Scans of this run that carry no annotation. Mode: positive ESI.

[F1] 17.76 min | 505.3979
123.1537:6 137.0322:7 283.0968:6 319.1297:6 329.2352:8 357.1151:6 375.1793:5 387.2179:6 417.2354:12 419.9665:12 429.3636:6 431.2658:7 445.2488:21 446.1068:9 447.2516:27 459.3306:6 461.3091:6 469.3435:8 470.3284:7 487.3300:92 488.2510:27 496.9918:100

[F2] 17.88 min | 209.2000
113.0096:6 135.1415:11 139.1442:9 148.9998:49 151.0371:9 152.1800:11 153.0793:9 167.0487:33 182.1868:36 191.0874:100 192.0868:11

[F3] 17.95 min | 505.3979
283.1373:8 335.2162:6 375.3091:7 393.4356:6 403.2289:6 405.1777:6 415.3845:6 417.3228:12 418.2689:7 420.1758:11 421.2470:6 430.3398:6 431.2274:10 442.0709:6 443.3026:11 445.3780:11 447.3137:24 461.2764:7 469.4328:9 487.2974:77 488.4048:20 497.1034:100

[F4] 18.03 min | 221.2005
109.1187:13 111.1084:6 119.0184:4 127.0311:5 137.1643:4 157.0661:7 161.0350:27 163.0574:21 164.9836:6 175.1454:30 177.0521:4 178.9821:15 193.1260:17 203.1221:100 204.0931:13

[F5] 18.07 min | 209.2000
121.0502:6 123.0994:4 124.0275:8 125.0263:6 135.0784:8 139.0258:16 147.0096:5 148.9783:50 150.9969:24 152.1021:16 153.0758:11 163.1456:15 166.1095:6 167.0155:54 173.2117:6 181.1993:13 182.2086:36 189.9296:4 191.1442:100 192.0738:9

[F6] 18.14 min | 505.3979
282.3326:7 319.1329:7 329.2406:11 375.2861:10 385.2836:7 403.2885:7 405.1702:10 417.3398:10 420.1022:9 421.2083:10 445.2263:46 446.2045:8 447.3303:21 451.4085:7 461.2873:23 469.3004:18 470.3146:11 475.5607:8 487.3541:100 488.2668:40 496.8024:81 497.4640:51

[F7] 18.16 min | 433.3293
99.0696:22 127.0251:79 141.0487:82 148.9376:27 275.0673:100 289.1137:95 293.1991:34 307.2160:26 320.9995:9 322.9951:5 333.3552:4 373.1239:8 375.3184:7 389.2634:4 391.2779:4 397.4124:7 415.2998:34 416.2973:41

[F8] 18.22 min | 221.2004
107.0677:5 109.1332:4 111.1319:10 121.0090:5 123.1587:4 133.1227:4 136.1634:9 137.1524:6 149.1300:7 150.1422:12 151.1575:12 160.9893:41 163.0889:19 165.1297:20 175.1235:33 179.1736:29 180.0948:8 185.1842:4 193.2067:16 203.1258:100 204.1217:12

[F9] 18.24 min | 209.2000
123.0664:4 135.1461:5 148.9953:37 151.0887:14 152.1583:8 153.1068:10 163.0912:19 166.9987:41 167.9052:5 173.1135:7 191.0974:100

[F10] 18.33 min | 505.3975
281.0501:13 283.0489:12 307.0858:6 329.2131:8 375.2857:6 405.0244:7 417.3040:7 419.9499:9 421.0713:8 429.0664:8 431.2827:10 445.2427:24 447.1363:7 459.4100:6 461.4384:16 469.3713:8 470.3302:7 473.2143:6 487.2631:69 488.2972:23 496.9722:100 505.3945:29

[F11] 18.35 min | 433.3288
85.0573:50 99.1355:21 127.0423:82 141.0414:85 148.9303:33 275.0633:99 289.1374:100 293.1558:40 307.1662:29 320.9104:8 322.9566:6 345.2254:6 373.2220:13 375.1400:5 397.1896:5 415.2494:27 416.2539:28

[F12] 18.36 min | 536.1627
147.0654:11 149.0446:54 167.0552:8 221.0840:15 223.0633:12 239.0946:5 281.0506:100 299.0611:82 326.9651:12 341.0170:16 344.9758:20 359.0278:13 415.0359:59

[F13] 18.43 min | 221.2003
109.1339:10 113.1186:6 122.9951:6 146.9936:8 149.0092:7 161.0501:30 162.0366:13 163.0347:26 164.1243:8 165.0413:9 175.0668:29 179.0344:19 192.9513:9 203.0904:100 204.0117:6

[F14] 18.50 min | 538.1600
147.0652:12 149.0444:56 150.0434:7 151.0411:17 167.0550:8 221.0836:10 223.0648:11 281.0503:67 282.0508:31 283.0474:74 299.0605:52 300.0609:27 301.0581:64 341.0157:7 343.0143:16 346.9725:14 359.0277:7 361.0241:15 415.0345:12 416.0363:16 417.0334:100 505.1043:15

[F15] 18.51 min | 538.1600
281.0489:10 282.0360:5 283.0291:12 505.0670:45 519.9155:5 521.1149:100

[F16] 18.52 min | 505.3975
281.0755:43 282.0465:25 283.1576:40 299.1288:12 300.9781:14 329.2957:13 343.1140:10 417.2144:40 421.0910:17 429.3304:17 431.2375:8 445.2703:50 447.2409:22 459.4036:10 461.4671:11 469.4293:26 470.1713:10 475.1314:8 487.3087:100 488.2648:17 496.7700:94 497.4408:31

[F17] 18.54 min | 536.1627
147.0653:11 149.0445:53 167.0551:8 221.0838:14 223.0631:11 239.0944:5 281.0504:100 299.0609:81 326.9649:10 341.0167:15 344.9755:20 359.0275:13 415.0356:57

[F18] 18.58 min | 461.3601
83.0344:7 85.0709:35 99.0283:44 113.0142:6 141.0421:76 148.9334:15 155.0170:66 289.1094:100 303.0768:77 307.1319:33 321.1402:30 403.2811:4 443.2388:13 444.2838:5

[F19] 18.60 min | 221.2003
109.0792:20 121.0662:7 135.0930:11 161.1325:14 162.1968:12 163.1174:22 175.0962:34 179.0883:36 185.0471:8 189.1499:6 193.1410:13 203.1259:100 204.2229:7

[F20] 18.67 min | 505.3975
299.1899:7 329.2779:10 351.1167:12 357.1915:8 361.3665:9 373.1667:9 375.2529:9 417.3087:21 420.0978:14 421.0360:17 433.3407:8 443.3787:9 445.3423:49 447.2387:18 459.4146:11 461.3477:10 469.1721:14 486.7324:8 487.4102:85 488.3617:39 496.8236:100 497.5271:44

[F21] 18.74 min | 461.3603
83.0542:8 85.0656:40 99.0221:46 113.1045:9 141.0461:92 148.9623:13 155.0502:73 289.0770:100 301.9429:5 303.1532:91 307.1542:46 321.1825:38 329.2103:4 443.3664:7 444.2244:5 452.8171:8

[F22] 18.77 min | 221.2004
111.1197:5 124.9306:13 159.0887:5 161.1541:33 163.0945:16 164.2060:5 175.1042:21 177.1987:5 179.9535:5 192.9466:10 203.1252:100 204.1160:7

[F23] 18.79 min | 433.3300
98.9836:37 110.0668:4 149.0227:100 208.9521:9 210.9494:11 343.0128:8 345.0137:11 363.0215:12

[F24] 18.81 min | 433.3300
85.0683:42 99.1386:22 127.0529:78 141.0707:87 148.9977:24 275.0903:100 287.7099:6 289.1238:87 293.1957:27 307.2224:26 320.9864:7 322.9813:5 345.1577:11 348.1268:5 373.1548:10 375.1711:9 397.3313:8 415.3004:39 416.3721:33

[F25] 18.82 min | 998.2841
149.0444:18 221.0835:6 223.0629:10 225.0426:13 266.9985:17 281.0502:31 285.0089:42 299.0610:28 341.0167:44 355.0690:100 359.0277:42 415.0347:6 429.0869:11

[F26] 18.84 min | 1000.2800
149.0445:27 223.0625:15 225.0425:19 266.9991:12 281.0500:42 282.0518:11 285.0087:50 286.0125:11 287.0055:11 299.0606:28 300.0610:10 301.0555:8 341.0159:48 342.0184:18 343.0163:18 355.0690:100 356.0697:37 357.0666:38 359.0273:38 360.0274:15 361.0254:18 429.0887:12

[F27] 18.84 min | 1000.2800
267.0159:8 281.0678:19 282.0564:7 283.0892:7 341.0789:13 355.0909:34 356.1105:19 357.1115:16 371.1398:20 372.1819:9 373.1429:11 429.1079:53 430.1161:31 431.1342:31 445.1270:12 446.1447:9 447.1297:10 503.1566:35 504.1619:30 505.1487:40 964.4158:28 965.2926:100

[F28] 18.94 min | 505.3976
283.2530:16 329.3441:10 357.3774:9 375.6642:10 411.3230:12 414.9773:8 417.2572:16 420.1067:21 421.0905:21 428.3903:9 431.3041:8 442.9365:8 445.2659:34 446.2998:9 447.3003:28 461.3437:15 462.3325:8 469.4922:11 487.4179:91 488.4164:35 496.9188:100 497.5307:41

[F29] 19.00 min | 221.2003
109.1000:5 123.1262:4 125.0406:4 134.8738:10 137.1572:4 151.1343:7 161.1283:14 162.9298:27 165.1376:10 175.2265:26 177.2055:9 179.1872:31 179.9062:5 185.1917:5 189.2311:6 203.2317:100 203.9889:9

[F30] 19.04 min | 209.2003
121.0355:5 134.9952:10 139.0836:11 148.9596:57 150.9869:21 152.0490:19 153.0479:21 163.0779:11 166.1653:7 167.0682:36 173.1669:5 177.0473:5 181.2216:9 182.1670:29 191.1317:100 191.9528:7

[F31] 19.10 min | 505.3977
329.1962:13 331.0894:10 370.9323:9 411.1827:8 417.2322:13 420.1483:12 421.1537:15 429.3426:13 431.1870:12 441.4089:12 443.3339:10 445.1690:29 446.1620:9 447.2556:26 461.3333:13 469.2720:20 470.3258:14 486.3157:8 487.3246:100 488.2589:48 496.8036:77 497.4875:50

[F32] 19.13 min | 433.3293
85.0927:39 127.1047:59 141.0936:65 149.0129:22 274.0336:5 275.1397:100 289.1122:85 293.2641:25 307.2536:17 320.9845:8 323.0056:10 373.3707:8 375.3342:6 415.3376:26 416.3902:26

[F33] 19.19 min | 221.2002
109.1221:10 113.0391:7 123.0364:6 160.9970:23 163.1198:17 164.1976:7 165.1715:8 175.1609:34 177.0575:9 179.1097:17 180.1340:11 203.1653:100 204.1276:6

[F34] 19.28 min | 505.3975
123.0804:100 133.0859:67 178.2048:51 241.9541:51 243.9908:56 263.1165:51 289.0583:57 312.9220:54 357.1575:59 371.1634:59 385.1750:78 429.7800:61 433.7167:57 485.1190:55

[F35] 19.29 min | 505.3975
181.1569:6 253.1651:6 277.2451:6 301.1387:6 311.3812:6 329.3151:7 387.2421:5 417.3881:6 421.2592:14 431.0947:9 443.1608:5 445.2783:34 446.1168:5 447.2923:24 449.2712:5 461.3155:10 469.6761:11 470.4533:8 487.3729:63 488.3029:18 496.3048:7 497.0536:100

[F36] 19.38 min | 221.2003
109.1268:4 123.1477:5 125.0303:7 133.1148:9 136.0852:4 137.0612:14 150.1405:6 151.0820:11 160.9878:22 161.8665:7 163.1082:15 165.1025:6 175.1709:27 176.9073:5 179.1363:21 180.0262:7 185.0501:10 203.1909:100 204.2062:7

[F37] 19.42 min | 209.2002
100.1271:7 123.0731:5 134.9651:7 148.9848:47 151.1592:6 152.1034:11 153.0632:8 163.1283:13 167.0191:30 181.1855:4 182.1879:24 191.0769:100 192.0827:6

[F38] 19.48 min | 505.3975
269.1777:5 283.0583:5 298.9555:5 361.1585:5 371.2184:7 385.2269:8 417.4083:8 421.0542:13 422.8806:5 428.2091:6 443.4092:5 445.1633:20 446.1194:7 447.3071:11 459.2518:8 461.1647:6 469.1984:7 470.2658:9 473.2607:7 487.2913:80 488.3227:28 496.9911:100

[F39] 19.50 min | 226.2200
100.0886:23 122.0529:5 123.0605:8 141.0834:25 150.0142:23 155.0229:4 166.0904:62 167.0660:100 168.0607:9 184.2218:7 208.1455:30 209.1221:12

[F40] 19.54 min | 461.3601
83.0837:8 85.0415:37 99.0057:45 113.0429:7 141.0061:78 148.9060:14 155.0560:60 166.9954:5 289.0051:100 303.0108:80 307.0859:49 321.1309:33 401.1995:6 443.2750:8 452.8373:4

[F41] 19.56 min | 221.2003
106.9578:4 109.0519:11 113.0851:5 131.0582:5 133.1485:15 147.1268:7 149.1355:4 161.0775:39 162.1066:4 163.2059:23 165.1701:19 175.1028:31 177.0628:34 179.2259:32 193.2148:14 203.2400:100 204.2560:23

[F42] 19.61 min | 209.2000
100.0344:12 135.0213:12 139.0973:17 149.0089:67 151.0360:8 152.1479:16 153.1686:13 163.1009:12 165.1757:6 167.0667:33 173.1189:5 177.0444:8 182.1005:38 182.9059:7 191.1001:100 192.2249:10

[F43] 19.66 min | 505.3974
102.0689:79 104.9925:95 182.8618:98 215.0624:84 245.2219:88 364.9076:94 385.1805:97 427.8131:100 469.8914:84

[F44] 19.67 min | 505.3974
225.1456:7 265.0918:8 281.1273:8 317.1993:8 373.2092:11 385.1469:8 401.2502:8 417.3174:16 419.3071:8 420.1582:11 431.3094:10 445.2580:26 447.3029:32 458.3391:6 459.4134:10 461.3873:8 462.4790:10 469.3137:8 487.4147:81 488.3253:42 496.8776:100 497.4804:39

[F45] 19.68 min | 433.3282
95.0796:4 98.9836:47 123.0818:5 136.8464:5 149.0230:100 150.0448:5 208.9540:8 210.9506:7 259.2577:4 301.1765:4 362.9864:5 388.8104:4 396.0617:5

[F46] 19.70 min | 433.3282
85.0779:43 99.0564:21 127.0826:72 141.0558:76 148.9838:25 275.1176:100 289.0963:100 293.1405:21 307.1234:23 320.9181:5 373.0734:9 375.0893:5 389.2885:5 415.2705:26 416.2687:25

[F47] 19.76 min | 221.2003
118.1138:8 123.1363:6 136.0432:8 136.9875:6 148.1147:5 155.1269:6 161.0574:29 162.1023:6 163.1557:27 164.1727:4 173.1366:6 175.2174:34 177.1225:26 179.1501:28 185.0846:5 189.1376:5 193.1319:16 203.0905:100 203.8860:8

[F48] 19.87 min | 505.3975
370.8358:5 375.2643:6 393.4163:5 403.4820:8 417.3019:9 420.0586:13 427.3189:6 428.2120:5 429.2927:8 431.2874:9 443.3856:7 445.2716:32 446.3605:9 447.2932:20 448.0960:11 461.3134:9 463.5105:9 469.6839:11 470.3715:13 487.3831:68 488.3750:24 497.0363:100

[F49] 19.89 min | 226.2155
72.0925:9 86.0707:45 123.1210:10 141.1218:28 150.1382:22 152.1524:5 155.1673:9 166.1009:71 167.1321:100 168.1091:6 184.2227:11 208.2324:42 209.1785:25

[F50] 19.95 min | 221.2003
109.0770:8 121.1404:4 123.1053:17 125.1248:7 134.9521:5 147.0885:10 149.0664:9 150.9879:11 159.9700:4 161.0620:25 163.0542:21 164.1292:7 165.1427:8 175.1747:17 179.0838:16 179.9698:5 193.2121:13 203.1076:100 204.0240:7

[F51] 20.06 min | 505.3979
209.1403:6 281.0894:7 283.1370:7 329.2553:9 333.2664:8 343.2221:7 347.1092:8 371.0110:10 375.2639:9 405.3405:7 421.1064:11 445.3119:24 446.3394:15 447.2141:14 459.3634:6 460.4977:7 461.3220:6 469.3574:13 470.2263:7 487.3521:88 488.3052:34 497.0495:100

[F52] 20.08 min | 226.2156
122.1158:6 123.0848:12 141.0935:30 150.0468:20 166.0318:69 167.0936:100 208.1588:20 209.1060:14

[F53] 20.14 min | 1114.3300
470.1318:24 521.4782:28 529.9582:35 541.2932:24 781.6082:24 924.9456:34 940.5992:31 976.7438:38 984.3502:22 999.8595:37 1029.6587:100 1032.0955:28 1051.2445:47 1054.9413:26 1056.8923:27 1069.4657:44 1070.5511:51 1075.1414:29 1084.9312:51 1086.7780:23 1096.8445:56 1097.8810:49

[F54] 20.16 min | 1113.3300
588.1054:19 625.4638:18 667.3871:27 757.3818:21 806.8969:22 839.4785:18 925.7117:18 933.8841:29 1008.0850:25 1010.1480:51 1012.7031:53 1028.3728:50 1050.3170:19 1053.7103:31 1055.4739:45 1056.2174:24 1067.8947:21 1083.2533:30 1084.0226:23 1094.9694:31 1095.8105:100 1097.1692:18

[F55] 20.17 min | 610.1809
149.0445:15 221.0839:30 239.0946:11 266.9984:9 281.0506:19 285.0091:22 299.0611:15 355.0692:100 400.9836:15 415.0359:10 418.9939:5

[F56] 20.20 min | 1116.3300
523.2694:35 598.6205:29 599.7829:39 736.8483:31 782.9265:44 798.5886:60 803.8750:46 849.6255:76 899.9664:34 913.6501:69 986.6495:48 996.7006:42 999.7062:100 1014.6163:33 1028.9353:37 1031.4871:73 1056.8507:70 1072.0383:79 1076.0277:46 1080.3839:32 1086.5347:44 1099.2729:57

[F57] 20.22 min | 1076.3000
321.2939:43 324.1162:29 355.3047:59 371.1297:93 466.3470:36 631.7144:25 672.5654:45 725.5212:51 726.5866:35 846.9206:31 861.0630:88 875.4363:25 946.2453:27 949.8429:67 980.0102:44 990.4379:70 991.5711:67 1014.2036:62 1018.6386:35 1041.2933:93 1058.3031:100 1067.1841:47

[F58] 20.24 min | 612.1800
149.0444:21 221.0838:33 222.0840:8 223.0803:15 239.0944:12 266.9981:8 268.9951:6 281.0506:16 283.0475:13 285.0090:21 286.0088:9 287.0060:15 299.0612:12 300.0609:6 301.0583:10 355.0692:60 356.0695:36 357.0666:100 400.9825:6 402.9813:18 417.0335:12 420.9919:6

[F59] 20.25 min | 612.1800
221.0753:4 283.0590:4 355.1029:56 356.1154:38 357.0933:100 373.1559:6 579.1206:9 595.1973:5

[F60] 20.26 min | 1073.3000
282.1866:32 341.9946:22 607.4061:63 655.4190:28 699.3555:39 717.3133:34 729.7819:24 840.3793:21 843.5009:41 900.1160:43 906.2548:39 944.0920:34 972.8570:36 988.5719:20 991.5728:23 993.9343:21 1013.2930:100 1017.4377:28 1030.8873:29 1037.8463:99 1038.6224:24 1055.7915:78

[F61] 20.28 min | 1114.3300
358.2888:33 470.3530:19 766.6665:37 784.3313:43 792.2585:16 794.2465:21 815.6871:36 831.6374:41 862.1393:32 893.2179:35 913.5021:28 967.6550:31 980.7433:16 1012.5512:35 1014.8031:40 1029.7866:100 1050.8015:31 1051.7423:26 1071.0004:24 1072.9658:22 1089.6251:25 1096.1116:50

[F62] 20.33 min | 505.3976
253.0681:6 329.3325:8 373.1409:5 375.2305:5 384.9229:5 417.2628:8 420.1767:7 421.1297:7 429.2982:6 431.2145:7 441.2847:6 443.3395:9 445.2433:23 446.6792:7 447.4277:16 459.5286:5 461.2742:7 463.1857:7 470.2583:9 487.3583:67 488.3114:14 497.0219:100

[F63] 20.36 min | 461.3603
83.0743:7 85.0584:37 99.0179:42 113.0634:8 141.0586:82 148.9167:14 155.0815:65 289.0688:100 303.1710:75 307.1624:41 321.1845:33 401.1804:5 403.2507:4 443.3048:11 444.2555:5 461.3542:8

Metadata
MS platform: LTQ Velos ETD
Study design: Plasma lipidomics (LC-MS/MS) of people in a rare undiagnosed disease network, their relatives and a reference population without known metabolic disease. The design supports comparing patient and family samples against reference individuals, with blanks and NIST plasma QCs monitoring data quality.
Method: LC-MS/MS lipidomics positive mode
Run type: blank
Study: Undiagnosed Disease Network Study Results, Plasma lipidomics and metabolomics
